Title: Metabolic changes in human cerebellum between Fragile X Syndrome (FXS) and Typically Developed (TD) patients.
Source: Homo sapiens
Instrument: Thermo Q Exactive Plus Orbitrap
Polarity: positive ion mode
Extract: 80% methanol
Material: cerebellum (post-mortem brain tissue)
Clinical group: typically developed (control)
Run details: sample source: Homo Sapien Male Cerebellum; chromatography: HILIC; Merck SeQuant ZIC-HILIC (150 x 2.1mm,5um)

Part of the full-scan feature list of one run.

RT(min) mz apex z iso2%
11.73 179.129 3.4e4 - -
11.73 189.122 3.2e4 - -
11.73 213.148 2.1e4 - -
11.76 94.066 3.0e4 - -
11.76 685.203 2.8e4 - -
11.76 180.138 2.3e4 - -
11.76 437.345 2.2e4 - -
11.78 205.118 6.1e4 - -
11.78 184.133 2.6e4 - -
11.78 89.073 2.5e4 - -
11.78 105.045 2.4e4 - -
11.80 131.086 2.0e5 - -
11.80 183.110 7.2e4 - -
11.80 201.976 4.0e4 - -
11.80 87.056 3.2e4 - -
11.80 176.092 3.1e4 - -
11.80 255.232 2.2e4 - -
11.83 710.077 5.1e4 - -
11.83 216.878 3.5e4 - -
11.83 226.180 2.8e4 - -
11.83 195.088 2.5e4 - -
11.85 164.930 6.8e4 - -
11.85 712.150 3.3e4 - -
11.85 258.206 2.4e4 - -
11.85 197.154 2.2e4 - -
11.88 162.907 3.9e4 - -
11.88 174.112 2.4e4 - -
11.88 307.949 2.2e4 - -
11.90 173.134 6.3e4 - -
11.90 341.003 5.0e4 - -
11.90 398.265 4.1e4 - -
11.93 828.255 4.8e4 - -
11.93 120.102 2.7e4 - -
11.93 201.160 2.0e4 - -
11.95 115.081 1.2e5 - -
11.95 755.141 6.9e4 - -
11.95 154.923 3.7e4 - -
11.95 760.219 3.7e4 - -
11.95 181.122 2.9e4 - -
11.95 112.018 2.8e4 - -
11.95 226.994 2.6e4 - -
11.95 187.108 2.5e4 - -
11.95 96.064 2.3e4 - -
11.97 246.181 1.6e5 1 -
11.97 123.594 4.4e4 - -
11.97 208.133 2.7e4 - -
11.97 285.200 2.5e4 - -
11.97 183.149 2.5e4 - -
11.97 212.957 2.4e4 - -
11.97 278.898 2.3e4 - -
11.97 182.190 2.1e4 - -
12.00 754.959 5.7e4 - -
12.00 166.123 2.3e4 - -
12.02 358.233 3.8e4 - -
12.02 136.112 2.9e4 - -
12.02 154.123 2.4e4 - -
12.05 167.082 2.8e5 1 -
12.05 244.191 3.2e4 - -
12.05 139.087 2.9e4 - -
12.05 160.116 2.6e4 - -
12.05 149.096 2.5e4 - -
12.05 158.992 2.2e4 - -
12.07 181.014 4.0e4 - -
12.07 124.112 2.4e4 - -
12.09 144.927 1.1e5 - -
12.09 423.725 5.1e4 - -
12.09 248.931 3.7e4 - -
12.09 224.958 2.8e4 - -
12.12 682.873 4.5e4 - -
12.12 755.321 4.1e4 - -
12.12 119.957 3.3e4 - -
12.12 294.227 2.8e4 - -
12.12 132.991 2.6e4 - -
12.12 211.169 2.2e4 - -
12.14 134.081 7.0e4 - -
12.14 881.331 4.5e4 - -
12.14 160.901 4.2e4 - -
12.14 98.985 3.2e4 - -
12.14 285.181 2.7e4 - -
12.14 153.102 2.6e4 - -
12.14 122.077 2.6e4 - -
12.14 336.311 2.2e4 - -
12.14 123.080 1.9e4 - -
12.17 744.588 1.1e5 - -
12.17 744.496 9.4e4 - -
12.17 744.405 6.5e4 - -
12.17 682.706 3.3e4 - -
12.17 213.148 3.0e4 - -
12.17 256.263 2.6e4 - -
12.17 87.056 2.3e4 - -
12.17 239.128 2.1e4 - -
12.19 744.679 1.5e5 - -
12.19 128.954 1.4e5 - -
12.19 744.770 1.2e5 - -
12.19 744.951 6.2e4 - -
12.19 819.145 4.3e4 - -
12.19 115.954 3.4e4 - -
12.19 766.929 3.3e4 - -
12.19 159.149 2.8e4 - -
12.19 201.976 2.8e4 - -
12.19 115.095 2.4e4 - -
12.19 82.014 2.1e4 - -
12.22 745.043 6.2e4 - -
12.22 198.185 2.7e4 - -
12.22 255.195 2.5e4 - -
12.22 258.170 2.4e4 - -
12.24 819.044 6.4e4 - -
12.24 819.246 4.6e4 - -
12.24 991.120 3.8e4 - -
12.24 164.107 2.9e4 - -
12.24 163.054 2.5e4 - -
12.24 134.118 2.2e4 - -
12.26 222.962 4.8e4 - -
12.26 760.218 4.6e4 - -
12.26 132.089 2.6e4 - -
12.26 184.889 2.4e4 - -
12.29 256.916 4.2e4 - -
12.29 150.991 3.0e4 - -
12.29 682.956 3.0e4 - -
12.29 73.077 2.7e4 - -
12.29 185.117 2.5e4 - -
12.29 200.201 2.3e4 - -
12.31 682.622 5.0e4 - -
12.31 125.107 3.4e4 - -
12.31 195.088 3.0e4 - -
12.31 156.158 2.6e4 - -
12.31 932.997 2.2e4 - -
12.34 744.861 1.3e5 - -
12.34 134.081 6.8e4 - -
12.34 94.066 3.5e4 - -
12.34 487.213 2.7e4 - -
12.34 122.086 2.5e4 - -
12.34 933.113 2.3e4 - -
12.34 182.190 2.3e4 - -
12.36 766.776 5.1e4 - -
12.36 489.361 2.9e4 - -
12.38 174.113 2.6e4 - -
12.41 148.060 1.7e5 - -
12.43 333.169 2.1e5 - -
12.43 184.073 1.4e5 - -
12.43 322.991 4.7e4 - -
12.43 114.055 3.1e4 - -
12.43 420.332 3.1e4 - -
12.43 239.106 2.8e4 - -
12.43 212.109 2.8e4 - -
12.43 240.988 2.5e4 - -
12.43 140.082 2.1e4 - -
12.46 147.106 9.7e4 - -
12.46 134.081 6.6e4 - -
12.46 301.009 4.9e4 - -
12.46 119.090 3.6e4 - -
12.46 130.081 3.2e4 - -
12.46 164.092 2.8e4 - -
12.48 443.253 1.6e5 - -
12.48 207.051 8.8e4 - -
12.48 112.076 7.1e4 - -
12.48 381.079 4.7e4 - -
12.48 275.207 3.3e4 - -
12.48 219.174 2.7e4 - -
12.48 245.020 2.6e4 - -
12.48 125.082 2.3e4 - -
12.51 185.069 1.5e5 - -
12.51 246.054 1.1e5 - -
12.51 371.120 1.0e5 - -
12.51 351.133 7.8e4 - -
12.51 270.121 7.4e4 - -
12.51 365.105 5.8e4 - -
12.51 225.014 5.2e4 - -
12.51 215.139 4.1e4 - -
12.51 289.053 3.9e4 - -
12.51 212.081 3.8e4 - -
12.51 210.109 3.7e4 - -
12.51 200.139 3.6e4 - -
12.51 276.155 3.4e4 - -
12.51 469.097 3.0e4 - -
12.51 137.025 2.7e4 - -
12.51 107.049 2.3e4 - -
12.53 218.186 1.6e5 - -
12.53 254.147 1.1e5 - -
12.53 245.057 6.8e4 - -
12.53 423.182 5.9e4 - -
12.53 293.218 5.7e4 - -
12.53 214.155 5.3e4 - -
12.53 124.059 4.0e4 - -
12.53 159.033 3.6e4 - -
12.53 120.102 2.8e4 - -
12.53 166.123 2.6e4 - -
12.55 349.138 1.8e5 - -
12.55 359.164 5.2e4 - -
12.55 364.121 4.2e4 - -
12.55 373.115 4.0e4 - -
12.55 189.081 3.4e4 - -
12.55 291.002 2.9e4 - -
12.55 100.040 2.6e4 - -
12.55 380.095 2.5e4 - -
12.58 147.118 1.1e5 - -
12.58 212.106 8.9e4 - -
12.58 191.022 6.4e4 - -
12.58 445.164 4.4e4 - -
12.58 444.256 3.3e4 - -
